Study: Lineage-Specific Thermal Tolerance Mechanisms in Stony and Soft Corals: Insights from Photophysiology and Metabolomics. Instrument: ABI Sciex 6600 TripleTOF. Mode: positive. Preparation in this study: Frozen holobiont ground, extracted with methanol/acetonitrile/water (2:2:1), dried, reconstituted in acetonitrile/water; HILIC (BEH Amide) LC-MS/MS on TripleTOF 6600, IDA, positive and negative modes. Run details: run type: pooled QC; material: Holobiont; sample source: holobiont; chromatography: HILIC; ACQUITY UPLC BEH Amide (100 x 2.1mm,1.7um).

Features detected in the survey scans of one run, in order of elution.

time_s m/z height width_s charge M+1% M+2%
80 158.071 2.2e6 33 - - -
80 370.368 1.8e6 7 - - -
80 165.139 1.3e6 18 - - -
80 177.088 1.3e6 7 - - -
80 163.087 1.2e6 26 - - -
80 125.090 1.1e6 7 - - -
80 191.104 9.9e5 11 - - -
80 126.055 1.5e7 18 - - -
80 574.432 1.8e6 15 - - -
80 286.311 1.6e6 4 - - -
80 497.224 1.5e6 18 - - -
80 163.123 1.4e6 40 - - -
80 170.092 1.3e6 3 - - -
81 144.066 6.9e6 18 - - -
81 429.151 6.6e6 13 1 20 -
81 187.072 2.8e6 9 - - -
81 706.562 2.7e6 9 1 49 -
81 283.175 2.5e6 10 - - -
81 209.048 1.7e6 7 - - -
81 528.209 1.6e6 9 - - -
81 378.166 1.5e6 18 - - -
81 136.062 1.2e6 7 - - -
81 213.164 1.2e6 6 - - -
81 229.120 1.1e6 6 - - -
81 165.077 1.1e6 6 - - -
82 710.594 6.2e6 8 1 46 -
82 708.577 3.2e6 7 1 46 -
82 397.125 1.8e6 13 - - -
82 704.546 1.7e6 7 - - -
82 85.051 1.6e6 49 - - -
82 515.320 1.5e6 6 - - -
82 162.998 1.5e6 10 - - -
82 212.093 1.2e6 7 - - -
82 198.103 1.0e6 9 - - -
82 317.135 9.9e5 5 - - -
82 586.372 2.1e6 11 - - -
82 300.203 1.4e6 8 - - -
82 146.071 1.2e6 10 - - -
82 113.082 1.1e6 6 - - -
82 192.124 1.1e6 8 - - -
83 205.090 7.1e6 16 - - -
83 139.058 1.9e6 17 - - -
83 291.195 1.8e6 8 - - -
83 159.117 1.6e6 9 - - -
83 127.073 1.5e6 39 - - -
83 990.577 1.4e6 7 - - -
83 576.216 1.2e6 3 - - -
83 323.124 1.2e6 4 - - -
83 161.133 1.1e6 4 - - -
84 972.568 7.7e6 26 1 60 -
84 566.401 5.4e6 9 2 69 -
84 396.140 3.5e6 13 - - -
84 334.295 2.2e6 10 - - -
84 187.079 2.0e6 17 - - -
84 127.058 1.3e6 8 - - -
84 718.242 1.1e6 15 - - -
84 317.211 7.7e6 8 1 21 -
84 684.578 6.5e6 7 1 49 -
84 977.525 1.9e6 33 - - -
84 547.404 1.9e6 11 - - -
84 954.561 1.3e6 7 - - -
84 591.261 1.2e6 3 - - -
84 626.220 1.2e6 15 - - -
84 119.086 1.1e6 5 - - -
85 125.082 9.2e6 94 - - -
85 335.222 7.0e6 10 1 23 -
85 101.071 3.4e6 104 - - -
85 979.538 2.5e6 34 1 62 -
85 125.107 2.4e6 79 - - -
85 139.123 1.8e6 6 - - -
85 316.321 1.6e6 6 - - -
85 682.562 1.5e6 5 - - -
85 759.558 1.3e6 15 - - -
85 791.317 1.2e6 19 - - -
85 569.385 1.0e6 5 - - -
85 283.129 9.6e5 7 - - -
86 753.565 2.1e6 18 - - -
86 342.138 1.4e6 19 - - -
86 355.113 1.1e6 7 - - -
86 236.055 1.0e6 9 - - -
86 572.504 1.5e7 7 1 39 11
86 874.610 1.4e7 24 - - -
86 734.557 1.3e7 7 1 48 16
86 554.493 5.5e6 7 1 43 -
86 774.549 5.1e6 7 1 51 -
86 949.571 4.1e6 32 1 95 -
86 289.180 1.4e6 8 - - -
86 399.140 1.3e6 11 - - -
86 673.234 1.0e6 5 - - -
86 978.527 1.0e6 4 - - -
87 656.547 1.2e7 8 1 42 11
87 88.514 4.0e6 7 - - -
87 556.382 2.0e6 11 - - -
87 415.135 1.6e6 15 - - -
87 376.321 1.4e6 6 - - -
87 319.114 1.4e6 8 - - -
87 567.405 1.3e6 6 - - -
87 956.573 1.3e6 12 - - -
87 951.509 1.3e6 27 - - -
87 557.245 1.2e6 9 - - -
